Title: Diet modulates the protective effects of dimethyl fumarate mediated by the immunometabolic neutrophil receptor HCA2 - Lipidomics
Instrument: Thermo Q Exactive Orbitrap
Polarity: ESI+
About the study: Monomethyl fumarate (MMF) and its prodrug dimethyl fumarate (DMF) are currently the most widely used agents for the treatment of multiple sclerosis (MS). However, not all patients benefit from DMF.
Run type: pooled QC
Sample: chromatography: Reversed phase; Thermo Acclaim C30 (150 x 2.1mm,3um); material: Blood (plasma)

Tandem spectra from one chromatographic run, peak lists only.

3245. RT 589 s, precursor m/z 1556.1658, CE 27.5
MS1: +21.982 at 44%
[125.0000,2.6%]
[184.0740,100.0%]
[185.0770,2.3%]

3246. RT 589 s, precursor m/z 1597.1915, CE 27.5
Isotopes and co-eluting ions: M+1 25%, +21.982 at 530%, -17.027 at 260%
[125.0000,3.1%]
[146.9818,5.8%]
[184.0740,100.0%]
[185.0775,13.3%]
[186.0781,5.5%]
[198.0891,2.9%]
[623.5000,3.2%]
[807.5875,2.5%]
[1140.1613,2.9%]
[1148.0697,2.7%]

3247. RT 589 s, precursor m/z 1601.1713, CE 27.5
[124.9996,4.8%]
[146.9819,7.7%]
[184.0740,100.0%]
[185.0771,7.7%]
[314.8310,3.4%]
[370.4445,3.3%]
[468.9448,3.1%]
[508.7006,3.2%]
[611.4986,3.4%]
[624.5062,4.3%]

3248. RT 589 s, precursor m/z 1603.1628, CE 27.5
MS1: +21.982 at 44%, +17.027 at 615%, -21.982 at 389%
[146.9822,22.7%]
[184.0739,100.0%]
[185.0772,7.2%]
[623.4988,21.3%]
[624.5064,8.0%]
[635.5072,13.8%]
[636.5093,10.4%]
[747.5018,5.8%]
[748.4908,5.9%]
[806.5705,6.8%]

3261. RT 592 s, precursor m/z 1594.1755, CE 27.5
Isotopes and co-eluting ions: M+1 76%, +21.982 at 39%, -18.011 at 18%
[125.0003,2.8%]
[184.0741,100.0%]
[185.0773,3.4%]

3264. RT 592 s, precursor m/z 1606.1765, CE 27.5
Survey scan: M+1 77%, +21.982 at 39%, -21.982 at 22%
[124.9997,2.9%]
[146.9818,3.3%]
[184.0740,100.0%]
[198.0895,2.5%]

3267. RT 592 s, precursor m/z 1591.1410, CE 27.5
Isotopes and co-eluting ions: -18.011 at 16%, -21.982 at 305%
[146.9823,31.8%]
[184.0741,100.0%]
[601.5216,10.3%]
[623.5032,45.0%]
[624.5043,24.0%]
[649.5224,6.3%]
[747.4972,18.8%]
[748.5057,13.5%]
[806.5708,18.0%]
[807.5756,10.1%]

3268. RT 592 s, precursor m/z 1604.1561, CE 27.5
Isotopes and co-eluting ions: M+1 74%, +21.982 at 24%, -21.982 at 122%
[146.9822,14.2%]
[184.0740,100.0%]
[623.4999,9.7%]
[624.5079,6.6%]
[635.5072,6.8%]
[636.5088,6.4%]
[649.5170,4.8%]
[747.4963,4.7%]
[760.5003,4.3%]
[819.5761,3.9%]

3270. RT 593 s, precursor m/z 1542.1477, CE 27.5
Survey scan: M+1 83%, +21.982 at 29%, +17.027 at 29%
[124.9998,3.1%]
[184.0740,100.0%]
[185.0772,6.8%]
[337.4777,2.3%]
[394.0327,2.7%]
[506.9401,3.5%]
[537.1833,2.2%]
[634.3557,2.6%]
[758.5620,2.4%]
[1311.4119,2.7%]

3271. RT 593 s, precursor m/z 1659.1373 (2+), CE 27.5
[377.3897,38.0%]
[441.1674,36.2%]
[616.8290,36.4%]
[623.5022,100.0%]
[747.5054,47.9%]
[783.7679,42.8%]
[796.5852,86.8%]
[807.5773,46.1%]
[1108.9006,45.6%]
[3010.5264,54.0%]

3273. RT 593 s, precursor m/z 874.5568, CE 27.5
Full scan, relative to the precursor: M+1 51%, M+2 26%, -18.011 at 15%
[86.0968,40.3%]
[91.9496,18.8%]
[146.9823,89.5%]
[255.8292,5.1%]
[322.6695,5.7%]
[601.5182,20.3%]
[623.5039,100.0%]
[747.4958,39.7%]
[750.5788,5.5%]
[806.5663,24.2%]

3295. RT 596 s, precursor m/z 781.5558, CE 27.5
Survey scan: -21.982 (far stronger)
[86.0967,31.9%]
[91.9482,8.3%]
[91.9547,7.4%]
[146.9822,100.0%]
[147.9857,5.8%]
[184.0740,45.2%]
[576.5091,19.3%]
[597.4915,9.1%]
[598.4910,53.2%]
[722.4789,7.8%]

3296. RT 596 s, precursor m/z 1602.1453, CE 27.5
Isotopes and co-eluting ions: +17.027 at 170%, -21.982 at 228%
[146.9819,53.6%]
[184.0740,100.0%]
[623.5035,68.5%]
[624.5184,14.2%]
[635.5031,81.6%]
[646.5493,17.4%]
[747.4976,26.4%]
[759.5003,27.5%]
[806.5652,23.5%]
[818.5801,21.3%]

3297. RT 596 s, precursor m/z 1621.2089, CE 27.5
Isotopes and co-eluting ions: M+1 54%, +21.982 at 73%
[146.9819,5.3%]
[184.0740,100.0%]
[185.0770,6.6%]
[327.4574,2.3%]
[572.9453,2.2%]
[623.5040,3.7%]
[740.0430,2.6%]
[1064.4242,2.4%]
[1095.2356,2.8%]

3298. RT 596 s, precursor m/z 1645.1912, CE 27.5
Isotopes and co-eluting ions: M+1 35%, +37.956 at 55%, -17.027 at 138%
[125.0001,4.0%]
[134.7290,2.7%]
[146.9817,7.4%]
[184.0739,100.0%]
[270.0592,3.8%]
[358.7123,3.6%]
[609.1036,4.4%]
[685.1549,4.4%]
[810.6187,5.1%]
[1499.6904,5.9%]

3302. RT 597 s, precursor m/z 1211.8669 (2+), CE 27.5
[271.0035,21.2%]
[623.5054,100.0%]
[624.5088,55.8%]
[649.5214,62.5%]
[747.4901,53.3%]
[806.5695,68.8%]
[807.5827,34.9%]
[832.5887,42.6%]
[944.9011,32.1%]
[1541.3970,31.8%]

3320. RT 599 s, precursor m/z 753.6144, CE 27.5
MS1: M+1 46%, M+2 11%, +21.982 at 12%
[86.0967,3.1%]
[184.0741,100.0%]

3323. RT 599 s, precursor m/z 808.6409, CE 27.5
[86.0967,4.5%]
[184.0741,100.0%]
[185.0777,3.3%]

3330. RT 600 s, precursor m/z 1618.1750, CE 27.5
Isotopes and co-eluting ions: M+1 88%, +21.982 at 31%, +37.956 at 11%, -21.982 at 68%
[146.9820,5.5%]
[184.0739,100.0%]
[275.4144,4.9%]
[278.8082,5.2%]
[381.2048,4.5%]
[624.5085,6.3%]
[643.5126,5.1%]
[723.0614,5.4%]
[881.0635,5.1%]
[1056.3667,5.9%]

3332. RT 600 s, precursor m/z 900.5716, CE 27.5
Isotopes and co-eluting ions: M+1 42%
[86.0965,34.1%]
[91.9535,23.4%]
[146.9821,65.8%]
[184.0739,8.0%]
[221.9663,6.6%]
[627.5348,16.5%]
[649.5187,100.0%]
[741.3049,7.5%]
[773.5101,43.5%]
[832.5816,21.5%]

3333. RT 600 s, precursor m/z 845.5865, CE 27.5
[86.0968,9.2%]
[89.0598,2.2%]
[91.9498,6.7%]
[146.9823,12.3%]
[184.0741,100.0%]
[185.0776,13.3%]
[482.3766,2.4%]
[661.5130,2.9%]
[662.5250,15.2%]
[704.8419,2.5%]

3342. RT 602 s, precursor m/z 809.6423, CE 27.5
[86.0967,4.5%]
[184.0741,100.0%]
[185.0776,13.1%]

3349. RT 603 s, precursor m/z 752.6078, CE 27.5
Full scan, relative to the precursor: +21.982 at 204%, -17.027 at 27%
[57.0703,3.0%]
[71.0858,4.5%]
[85.1015,2.8%]
[86.0967,3.5%]
[184.0740,100.0%]

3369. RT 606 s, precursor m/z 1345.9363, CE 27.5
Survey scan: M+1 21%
[495.2679,49.2%]
[496.2709,75.7%]
[497.2740,48.8%]
[551.3309,56.8%]
[552.3334,100.0%]
[553.3367,68.9%]
[607.3925,41.6%]
[608.3957,83.0%]
[609.4004,79.3%]
[664.4600,40.2%]

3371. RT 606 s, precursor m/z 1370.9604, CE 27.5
[439.2058,8.6%]
[495.2673,66.7%]
[496.2711,36.2%]
[551.3301,96.2%]
[552.3333,63.2%]
[607.2921,3.9%]
[607.3932,100.0%]
[608.3964,71.0%]
[663.4551,52.2%]
[664.4589,45.4%]

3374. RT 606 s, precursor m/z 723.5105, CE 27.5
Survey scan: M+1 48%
[55.0289,6.1%]
[57.0699,2.0%]
[60.0560,2.2%]
[383.1417,2.1%]
[439.2044,16.7%]
[495.2673,100.0%]
[551.3300,76.9%]
[607.3928,36.4%]
[663.4553,6.4%]

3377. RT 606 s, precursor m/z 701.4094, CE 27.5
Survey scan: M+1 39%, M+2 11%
[91.9495,90.6%]
[109.8832,27.5%]
[121.0403,27.6%]
[184.0736,89.3%]
[197.8792,29.6%]
[318.1015,36.2%]
[509.7190,42.2%]
[686.6283,38.3%]
[701.4084,100.0%]

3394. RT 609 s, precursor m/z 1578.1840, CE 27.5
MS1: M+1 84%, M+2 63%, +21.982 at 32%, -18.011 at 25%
[124.9999,2.3%]
[146.9823,8.2%]
[184.0739,100.0%]
[198.0893,2.7%]
[611.5004,5.7%]
[623.5020,8.0%]
[735.4854,3.5%]
[747.4957,3.7%]
[794.5846,2.3%]

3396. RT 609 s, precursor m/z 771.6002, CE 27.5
[86.0966,4.0%]
[91.9545,2.2%]
[125.0001,2.6%]
[184.0739,100.0%]
[185.0775,28.9%]
[186.0784,22.8%]
[187.0821,2.8%]

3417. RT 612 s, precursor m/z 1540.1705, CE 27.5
[125.0001,2.9%]
[146.9822,2.0%]
[184.0739,100.0%]
[768.5822,2.4%]

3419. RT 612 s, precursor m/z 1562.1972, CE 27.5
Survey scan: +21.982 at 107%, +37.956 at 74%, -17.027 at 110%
[124.9995,3.8%]
[146.9827,4.5%]
[184.0738,100.0%]
[185.0777,5.7%]
[198.0894,2.4%]
[608.5127,2.0%]
[611.5043,3.6%]
[623.5031,2.8%]
[731.5021,4.2%]
[732.5060,3.0%]

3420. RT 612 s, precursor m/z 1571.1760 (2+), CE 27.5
[611.5078,64.4%]
[612.5118,37.4%]
[623.5033,100.0%]
[731.5034,59.5%]
[735.5014,41.6%]
[747.4982,42.9%]
[785.5941,83.4%]
[786.5936,71.8%]
[794.5695,75.6%]
[806.5707,73.2%]

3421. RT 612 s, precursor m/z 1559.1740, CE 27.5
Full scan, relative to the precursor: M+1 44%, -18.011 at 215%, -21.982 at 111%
[124.9999,3.2%]
[146.9821,4.9%]
[184.0739,100.0%]
[185.0773,14.1%]
[186.0783,3.7%]
[623.5084,4.0%]
[731.5031,3.1%]
[732.5063,4.7%]
[747.4993,2.4%]

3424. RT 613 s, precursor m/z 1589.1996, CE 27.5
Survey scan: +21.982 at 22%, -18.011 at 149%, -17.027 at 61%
[146.9823,16.2%]
[184.0738,100.0%]
[198.0892,6.1%]
[611.5021,9.3%]
[623.5037,16.4%]
[624.5088,5.1%]
[633.5231,5.4%]
[649.5182,5.4%]
[757.5168,7.9%]
[806.5665,5.4%]

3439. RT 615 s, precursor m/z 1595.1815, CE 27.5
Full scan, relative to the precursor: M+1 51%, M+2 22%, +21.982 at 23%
[125.0003,3.1%]
[184.0740,100.0%]
[185.0775,5.9%]
[198.0896,2.2%]
[623.5050,2.8%]

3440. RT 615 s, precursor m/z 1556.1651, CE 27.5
[125.0001,3.1%]
[184.0740,100.0%]
[772.5822,2.3%]
[784.5909,2.1%]

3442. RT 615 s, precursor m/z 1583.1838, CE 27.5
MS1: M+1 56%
[124.9999,2.7%]
[146.9824,4.2%]
[184.0739,100.0%]
[185.0776,6.5%]
[198.0902,2.0%]
[623.5047,8.7%]
[624.5118,3.0%]
[747.4975,3.5%]
[806.5737,2.9%]

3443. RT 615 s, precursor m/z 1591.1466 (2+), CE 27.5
[313.2760,5.8%]
[601.5220,9.9%]
[602.5264,5.1%]
[623.5029,100.0%]
[624.5057,50.8%]
[747.4957,55.8%]
[748.4992,37.7%]
[806.5699,75.2%]
[807.5728,46.5%]
[832.5923,5.1%]

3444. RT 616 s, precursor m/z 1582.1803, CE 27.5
[124.9999,2.4%]
[146.9825,3.5%]
[184.0739,100.0%]
[185.0771,3.2%]
[198.0895,2.1%]
[623.5031,5.6%]
[747.4926,2.7%]

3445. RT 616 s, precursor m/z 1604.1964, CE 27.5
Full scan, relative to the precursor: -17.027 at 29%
[146.9823,13.7%]
[184.0739,100.0%]
[198.0894,3.5%]
[611.5032,5.1%]
[623.5027,21.2%]
[624.5018,7.5%]
[649.5190,9.6%]
[747.4946,8.9%]
[773.5112,4.1%]
[806.5728,6.6%]

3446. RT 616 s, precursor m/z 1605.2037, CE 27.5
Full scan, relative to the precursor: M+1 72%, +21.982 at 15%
[146.9823,10.2%]
[184.0739,100.0%]
[185.0769,5.7%]
[198.0890,3.7%]
[623.5019,11.6%]
[624.5060,8.1%]
[649.5192,5.2%]
[650.5244,4.1%]
[747.4982,3.9%]
[806.5750,3.0%]

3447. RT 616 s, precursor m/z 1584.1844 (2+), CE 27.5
[611.5046,20.1%]
[623.5022,100.0%]
[624.5034,38.7%]
[731.5009,16.2%]
[747.4941,53.8%]
[748.5007,28.1%]
[757.5222,15.8%]
[794.5737,20.7%]
[806.5687,78.6%]
[807.5723,20.4%]

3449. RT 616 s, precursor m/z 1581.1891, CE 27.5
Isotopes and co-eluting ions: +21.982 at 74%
[124.9996,3.4%]
[146.9822,4.9%]
[184.0739,100.0%]
[185.0777,10.4%]
[186.0781,2.9%]
[198.0892,2.6%]
[623.4987,4.8%]
[624.5078,3.5%]
[673.5163,2.0%]

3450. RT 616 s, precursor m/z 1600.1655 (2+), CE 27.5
[623.5025,100.0%]
[633.5273,34.8%]
[649.5195,28.4%]
[731.5038,29.6%]
[747.4942,66.3%]
[757.5159,70.3%]
[790.5824,23.4%]
[806.5715,94.6%]
[807.5754,24.5%]
[816.5934,52.4%]

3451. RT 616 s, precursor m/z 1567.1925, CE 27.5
[124.9997,3.1%]
[146.9819,2.8%]
[184.0739,100.0%]
[185.0769,4.2%]
[198.0893,2.5%]
[623.5042,3.6%]
[806.5684,2.0%]

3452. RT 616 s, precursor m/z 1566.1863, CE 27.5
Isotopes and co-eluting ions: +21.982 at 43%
[124.9998,2.2%]
[146.9818,3.8%]
[184.0739,100.0%]
[611.5013,2.5%]
[623.5030,5.4%]
[747.4948,2.7%]
[794.5953,2.4%]
[806.5705,2.8%]

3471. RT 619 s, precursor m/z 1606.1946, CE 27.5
[125.0001,3.1%]
[184.0739,100.0%]
[185.0774,2.5%]

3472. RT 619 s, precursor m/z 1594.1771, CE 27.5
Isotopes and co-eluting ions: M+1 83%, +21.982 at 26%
[125.0002,2.9%]
[184.0740,100.0%]
[810.6099,2.0%]

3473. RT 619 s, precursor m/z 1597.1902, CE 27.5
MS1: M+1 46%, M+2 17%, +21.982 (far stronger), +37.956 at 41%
[125.0000,3.1%]
[146.9814,3.4%]
[184.0739,100.0%]
[185.0774,11.7%]
[186.0777,5.5%]
[623.5033,4.9%]
[624.5121,2.5%]
[673.5209,3.3%]
[806.5960,2.3%]

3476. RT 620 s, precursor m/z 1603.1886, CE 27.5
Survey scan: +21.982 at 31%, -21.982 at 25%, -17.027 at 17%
[124.9998,3.0%]
[146.9819,3.1%]
[184.0739,100.0%]
[185.0773,6.9%]
[198.0894,2.7%]
[623.5029,4.3%]
[673.5227,4.4%]

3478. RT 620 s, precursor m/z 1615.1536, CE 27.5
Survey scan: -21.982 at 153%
[146.9815,54.9%]
[184.0740,100.0%]
[198.0893,21.1%]
[623.5010,63.1%]
[673.5178,82.1%]
[674.5200,34.0%]
[747.4949,32.0%]
[797.5138,26.3%]
[806.5698,37.3%]
[856.5941,20.5%]

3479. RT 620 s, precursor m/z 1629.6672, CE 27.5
[125.0001,3.6%]
[146.9822,6.3%]
[184.0739,100.0%]
[185.0776,5.3%]
[198.0897,3.8%]
[623.5037,6.7%]
[624.5092,3.4%]
[673.5187,9.3%]
[674.5220,4.3%]
[797.5139,3.3%]

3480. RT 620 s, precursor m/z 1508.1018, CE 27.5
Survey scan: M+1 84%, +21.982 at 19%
[150.4685,2.9%]
[171.9213,3.4%]
[184.0738,100.0%]
[260.2230,2.9%]
[380.3246,2.8%]
[676.6726,2.8%]
[740.3907,3.5%]
[1018.8621,3.3%]

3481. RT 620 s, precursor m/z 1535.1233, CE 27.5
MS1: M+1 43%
[111.2952,2.8%]
[124.9999,5.4%]
[184.0739,100.0%]
[185.0775,5.3%]
[445.7566,2.8%]
[503.4209,2.8%]
[562.7067,2.9%]
[660.3882,2.9%]
[862.4333,3.0%]
[867.2277,3.5%]

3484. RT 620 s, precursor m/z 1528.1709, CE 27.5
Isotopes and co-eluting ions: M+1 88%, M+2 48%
[127.8456,2.5%]
[129.2307,3.0%]
[158.0839,2.2%]
[184.0739,100.0%]
[197.9036,2.4%]
[254.8459,2.5%]
[744.5974,5.2%]
[750.7003,2.6%]
[776.6432,3.1%]
[802.2089,3.0%]

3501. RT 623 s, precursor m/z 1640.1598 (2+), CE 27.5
[570.5251,7.0%]
[623.5031,56.6%]
[651.5351,11.0%]
[673.5189,100.0%]
[674.5149,10.1%]
[747.4942,33.1%]
[797.5124,67.9%]
[806.5701,39.1%]
[856.5845,60.9%]
[857.5905,7.9%]

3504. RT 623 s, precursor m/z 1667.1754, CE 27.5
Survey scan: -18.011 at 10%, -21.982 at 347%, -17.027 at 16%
[146.9822,39.7%]
[184.0739,100.0%]
[623.5049,14.8%]
[649.5190,52.8%]
[650.5222,19.6%]
[673.5196,98.2%]
[674.5226,49.5%]
[797.5121,40.0%]
[798.5139,16.4%]
[856.5818,21.9%]

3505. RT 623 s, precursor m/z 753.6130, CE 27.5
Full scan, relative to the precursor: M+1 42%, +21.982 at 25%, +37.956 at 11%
[86.0967,8.8%]
[146.9824,4.2%]
[184.0741,100.0%]
[570.5242,18.3%]
[694.5168,5.7%]

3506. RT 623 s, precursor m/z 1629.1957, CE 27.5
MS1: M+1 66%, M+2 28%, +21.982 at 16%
[124.9998,3.6%]
[146.9821,9.3%]
[184.0740,100.0%]
[185.0775,4.9%]
[198.0896,3.2%]
[649.5187,4.4%]
[673.5196,16.5%]
[674.5220,8.9%]
[797.5129,5.6%]
[798.5182,3.5%]

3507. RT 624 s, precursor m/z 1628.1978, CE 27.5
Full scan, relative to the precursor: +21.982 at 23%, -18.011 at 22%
[124.9999,2.7%]
[146.9815,5.2%]
[184.0739,100.0%]
[198.0893,4.1%]
[623.5120,2.9%]
[673.5199,15.7%]
[674.5256,3.7%]
[794.5938,2.5%]
[797.5128,4.6%]
[856.5893,3.0%]

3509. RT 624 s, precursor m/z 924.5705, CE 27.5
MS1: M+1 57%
[86.0966,24.6%]
[91.9508,23.3%]
[146.9823,37.1%]
[319.8372,3.3%]
[513.2382,3.4%]
[651.5347,10.5%]
[673.5188,100.0%]
[707.1024,3.4%]
[797.5103,28.1%]
[856.5812,17.0%]

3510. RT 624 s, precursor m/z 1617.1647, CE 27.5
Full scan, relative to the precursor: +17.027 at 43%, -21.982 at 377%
[146.9821,24.4%]
[184.0739,100.0%]
[198.0889,7.4%]
[623.5057,9.2%]
[624.5074,7.2%]
[649.5228,9.8%]
[650.5237,7.4%]
[673.5195,21.7%]
[674.5198,16.7%]
[797.5132,6.4%]

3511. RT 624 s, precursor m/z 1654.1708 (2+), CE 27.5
[623.5034,18.1%]
[649.5247,19.1%]
[673.5195,100.0%]
[674.5192,44.6%]
[747.5001,14.7%]
[797.5125,54.8%]
[798.5192,19.0%]
[806.5635,13.3%]
[856.5833,55.9%]
[857.5946,24.5%]

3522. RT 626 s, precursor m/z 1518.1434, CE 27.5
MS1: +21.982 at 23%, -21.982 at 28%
[125.0001,3.1%]
[146.9824,2.7%]
[184.0739,100.0%]
[198.0894,2.1%]

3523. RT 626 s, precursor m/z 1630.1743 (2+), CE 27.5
[623.5080,20.4%]
[673.5196,100.0%]
[674.5226,58.6%]
[756.5637,20.7%]
[797.5150,64.6%]
[798.5198,35.0%]
[834.6016,25.9%]
[856.5901,69.5%]
[857.5778,42.8%]
[858.5939,23.1%]

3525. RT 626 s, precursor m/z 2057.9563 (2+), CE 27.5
[573.4890,9.6%]
[651.5369,8.8%]
[673.5193,100.0%]
[674.5219,30.6%]
[697.4825,9.8%]
[756.5564,15.2%]
[797.5082,63.9%]
[798.5168,20.9%]
[856.5847,77.3%]
[857.5848,31.2%]

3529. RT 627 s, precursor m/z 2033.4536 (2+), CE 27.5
[623.5072,23.5%]
[673.5193,100.0%]
[674.5240,36.6%]
[723.5012,14.9%]
[782.5742,29.4%]
[797.5131,61.3%]
[798.5187,15.1%]
[807.5712,15.7%]
[856.5847,66.2%]
[857.5861,39.4%]

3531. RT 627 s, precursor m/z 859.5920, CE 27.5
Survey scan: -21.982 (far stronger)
[86.0967,43.8%]
[87.0999,14.5%]
[91.9509,39.3%]
[146.9822,100.0%]
[184.0739,60.9%]
[654.5494,17.3%]
[674.5239,19.6%]
[675.5200,28.1%]
[676.5314,91.7%]
[800.5088,13.1%]

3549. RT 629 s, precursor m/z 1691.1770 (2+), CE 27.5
[651.5400,9.5%]
[652.5384,8.4%]
[673.5193,100.0%]
[674.5227,53.8%]
[797.5132,72.2%]
[798.5089,31.7%]
[856.5851,47.0%]
[857.5912,29.2%]
[1612.9583,8.8%]
[2975.4180,9.3%]

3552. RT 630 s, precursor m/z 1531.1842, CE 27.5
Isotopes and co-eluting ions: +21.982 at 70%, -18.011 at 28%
[125.0007,3.7%]
[146.9823,9.0%]
[184.0740,100.0%]
[185.0784,5.5%]
[198.0905,2.6%]
[599.5007,4.0%]
[600.5071,3.3%]
[782.5596,3.6%]

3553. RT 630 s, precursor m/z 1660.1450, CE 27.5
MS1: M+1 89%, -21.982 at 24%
[123.5375,2.2%]
[125.0002,2.8%]
[144.9904,2.4%]
[184.0740,100.0%]
[224.4649,3.3%]
[224.6568,2.9%]
[230.4785,3.0%]
[233.3136,2.8%]
[329.2282,3.1%]
[1592.1150,5.4%]

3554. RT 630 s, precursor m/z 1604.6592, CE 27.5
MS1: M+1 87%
[146.9822,24.2%]
[184.0740,100.0%]
[573.4901,5.7%]
[599.5056,16.1%]
[649.5203,7.4%]
[673.5231,12.5%]
[674.5256,8.9%]
[723.4977,11.2%]
[782.5695,7.0%]
[1309.0168,5.0%]

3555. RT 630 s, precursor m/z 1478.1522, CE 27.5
[125.0007,2.7%]
[134.1021,2.9%]
[184.0740,100.0%]
[185.0781,7.5%]
[212.9940,2.7%]
[545.3405,2.9%]
[1171.7545,9.7%]
[1448.8964,3.8%]

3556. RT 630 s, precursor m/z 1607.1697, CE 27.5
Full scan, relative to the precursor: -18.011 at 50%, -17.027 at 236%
[146.9818,11.0%]
[184.0740,100.0%]
[185.0767,7.5%]
[198.0897,4.6%]
[555.4935,4.1%]
[599.4982,5.2%]
[600.5128,7.2%]
[673.5225,10.9%]
[674.5167,5.5%]
[676.7097,5.0%]

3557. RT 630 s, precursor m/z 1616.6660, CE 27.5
[146.9823,51.0%]
[184.0737,10.7%]
[577.5208,17.1%]
[599.5027,45.7%]
[673.5193,100.0%]
[674.5220,11.0%]
[723.4952,29.6%]
[782.5715,23.4%]
[797.5124,38.3%]
[856.5863,19.3%]

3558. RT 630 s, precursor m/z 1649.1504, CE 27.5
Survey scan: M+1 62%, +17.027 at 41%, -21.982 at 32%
[125.0001,2.8%]
[184.0739,100.0%]
[544.9287,2.5%]
[651.5657,2.4%]
[760.5891,3.2%]
[1528.1335,3.1%]

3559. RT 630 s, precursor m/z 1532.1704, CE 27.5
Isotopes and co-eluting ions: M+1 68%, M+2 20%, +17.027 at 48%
[125.0001,3.2%]
[146.9823,8.0%]
[184.0739,100.0%]
[185.0774,5.0%]
[198.0894,3.3%]
[599.5026,6.0%]
[600.5013,2.1%]
[723.4876,2.7%]
[760.5810,2.1%]
[782.5687,3.6%]

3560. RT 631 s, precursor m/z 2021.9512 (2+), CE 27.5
[599.5058,51.0%]
[673.5221,80.5%]
[723.4987,83.0%]
[782.5742,100.0%]
[797.5146,57.7%]
[856.5950,75.6%]
[857.5891,37.6%]
[1174.1248,33.6%]
[1305.3156,41.7%]
[1602.3185,34.3%]

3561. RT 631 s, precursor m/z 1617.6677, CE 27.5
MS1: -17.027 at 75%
[146.9823,91.1%]
[184.0738,56.6%]
[577.5185,28.5%]
[599.5010,47.2%]
[600.5056,36.9%]
[673.5189,100.0%]
[674.5233,76.3%]
[723.4963,30.3%]
[797.5132,30.9%]
[798.5187,31.0%]

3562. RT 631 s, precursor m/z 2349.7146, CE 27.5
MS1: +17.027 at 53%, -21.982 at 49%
[184.0739,100.0%]
[198.0891,10.3%]
[577.5214,10.4%]
[599.4996,40.9%]
[673.5204,11.5%]
[723.4982,29.3%]
[756.5444,14.1%]
[782.5673,26.6%]
[783.5743,11.8%]
[2282.8923,12.8%]

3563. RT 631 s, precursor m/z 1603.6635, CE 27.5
[146.9817,19.9%]
[184.0741,100.0%]
[226.2025,7.6%]
[272.0346,8.3%]
[458.5981,11.4%]
[526.1816,9.7%]
[574.7989,10.6%]
[599.5057,13.6%]
[673.5101,11.1%]
[1330.1664,12.6%]

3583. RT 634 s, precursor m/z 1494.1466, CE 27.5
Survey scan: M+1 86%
[125.0003,2.3%]
[184.0740,100.0%]
[734.5706,2.2%]
[760.5881,2.3%]

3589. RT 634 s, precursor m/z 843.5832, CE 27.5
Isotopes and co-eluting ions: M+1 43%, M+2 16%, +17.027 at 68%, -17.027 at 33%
[91.9478,73.2%]
[91.9540,100.0%]
[310.2357,32.7%]
[432.7894,36.7%]
[526.7994,36.2%]
[554.8617,38.5%]
[763.4797,36.8%]

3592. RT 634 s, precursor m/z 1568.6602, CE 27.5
[146.9823,15.8%]
[184.0739,100.0%]
[198.0897,5.1%]
[577.5254,4.1%]
[599.5018,16.6%]
[625.5166,10.2%]
[723.4983,9.0%]
[749.5195,4.9%]
[782.5653,10.7%]
[808.5837,4.9%]

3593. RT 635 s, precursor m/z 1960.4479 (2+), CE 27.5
[577.5216,17.0%]
[599.5031,66.2%]
[600.5043,24.6%]
[673.5194,26.8%]
[723.4957,62.4%]
[724.4990,23.9%]
[782.5695,100.0%]
[783.5710,45.8%]
[797.5141,17.3%]
[856.5942,20.8%]

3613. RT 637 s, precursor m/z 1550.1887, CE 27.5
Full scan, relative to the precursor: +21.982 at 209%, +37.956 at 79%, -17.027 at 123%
[125.0001,2.3%]
[184.0740,100.0%]
[185.0777,16.1%]
[186.0784,10.0%]
[198.0903,4.5%]
[504.3493,2.9%]

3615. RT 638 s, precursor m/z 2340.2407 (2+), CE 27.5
[577.5197,15.6%]
[599.5029,58.1%]
[600.5067,18.0%]
[673.5178,13.1%]
[723.4957,66.3%]
[724.5015,14.1%]
[782.5678,100.0%]
[783.5707,44.3%]
[857.5896,12.7%]
[1543.1241,10.9%]

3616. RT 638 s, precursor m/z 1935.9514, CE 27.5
[146.9821,68.8%]
[184.0738,30.4%]
[198.0895,16.6%]
[577.5225,26.3%]
[599.5026,100.0%]
[600.5035,27.6%]
[625.5201,22.4%]
[723.4956,68.5%]
[782.5701,73.6%]
[783.5734,25.4%]

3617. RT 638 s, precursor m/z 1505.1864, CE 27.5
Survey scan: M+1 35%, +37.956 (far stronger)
[178.9474,2.5%]
[184.0739,100.0%]
[185.0775,6.3%]
[233.7704,2.3%]
[345.9125,2.4%]
[507.0137,2.2%]
[507.1823,2.8%]
[507.2837,2.4%]
[790.5759,2.1%]
[879.7046,2.2%]

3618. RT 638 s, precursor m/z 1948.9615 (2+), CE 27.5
[577.5236,17.7%]
[599.5037,51.5%]
[600.5104,24.8%]
[625.5233,19.5%]
[723.4958,55.9%]
[724.4935,37.4%]
[760.5895,24.3%]
[782.5690,100.0%]
[783.5692,46.5%]
[808.5921,25.4%]

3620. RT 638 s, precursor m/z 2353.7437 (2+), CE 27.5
[577.5144,19.8%]
[599.5077,87.4%]
[600.5035,22.0%]
[723.4944,69.2%]
[724.5021,22.0%]
[782.5714,100.0%]
[783.5723,70.3%]
[797.5186,25.7%]
[808.5831,22.1%]
[923.1985,19.7%]

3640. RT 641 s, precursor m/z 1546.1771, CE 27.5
[125.0002,2.8%]
[184.0741,100.0%]
[198.0899,2.2%]
[760.5872,2.9%]
[786.6027,2.7%]

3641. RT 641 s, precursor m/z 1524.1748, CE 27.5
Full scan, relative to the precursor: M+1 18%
[125.0002,3.3%]
[184.0740,100.0%]
[185.0776,21.9%]
[186.0785,10.0%]
[762.5940,2.0%]

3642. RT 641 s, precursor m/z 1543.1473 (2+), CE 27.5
[577.5210,24.0%]
[578.5243,13.4%]
[599.5031,78.8%]
[600.5064,46.6%]
[723.4965,61.6%]
[724.4999,41.3%]
[782.5697,100.0%]
[783.5728,74.5%]
[784.5730,3.3%]
[1543.1617,3.5%]

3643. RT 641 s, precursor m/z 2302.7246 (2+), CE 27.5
[577.5208,11.7%]
[599.5031,44.5%]
[600.5065,9.9%]
[723.4959,49.6%]
[724.5004,10.9%]
[774.6031,4.2%]
[782.5697,100.0%]
[783.5728,25.1%]
[1542.1465,10.1%]
[1543.1462,5.8%]

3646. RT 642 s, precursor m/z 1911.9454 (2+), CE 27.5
[577.5192,14.3%]
[599.5037,49.4%]
[600.5056,13.5%]
[723.4957,49.1%]
[724.5014,14.2%]
[760.5865,36.5%]
[761.5919,10.5%]
[782.5697,100.0%]
[783.5739,32.3%]
[1542.1510,9.1%]

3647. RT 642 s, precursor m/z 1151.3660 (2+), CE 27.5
[184.0739,100.0%]
[441.0458,5.9%]
[574.3253,6.5%]
[577.5273,9.3%]
[594.3409,7.5%]
[599.5015,30.2%]
[723.4971,24.9%]
[760.5948,9.1%]
[782.5705,25.1%]
[1448.4525,9.4%]

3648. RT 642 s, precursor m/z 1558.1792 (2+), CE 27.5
[600.5080,44.6%]
[625.5220,43.4%]
[723.4962,53.2%]
[724.5047,37.0%]
[739.4732,51.5%]
[760.5887,100.0%]
[782.5685,68.5%]
[783.5742,58.3%]
[798.5853,50.0%]
[808.5884,54.7%]

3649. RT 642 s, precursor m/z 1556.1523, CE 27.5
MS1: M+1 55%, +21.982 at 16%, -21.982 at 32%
[146.9822,94.9%]
[184.0739,61.7%]
[577.5203,31.1%]
[599.5034,100.0%]
[600.5057,35.0%]
[625.5191,31.0%]
[723.4964,51.9%]
[724.5015,21.2%]
[782.5701,52.0%]
[783.5730,28.8%]

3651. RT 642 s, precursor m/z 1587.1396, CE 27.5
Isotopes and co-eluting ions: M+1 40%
[184.0740,100.0%]
[185.0771,5.3%]
[300.5835,3.2%]
[405.2984,3.3%]
[524.3051,4.0%]
[577.5157,4.1%]
[777.6240,4.0%]
[929.7797,4.2%]
[931.7702,4.7%]
[1392.0861,4.6%]
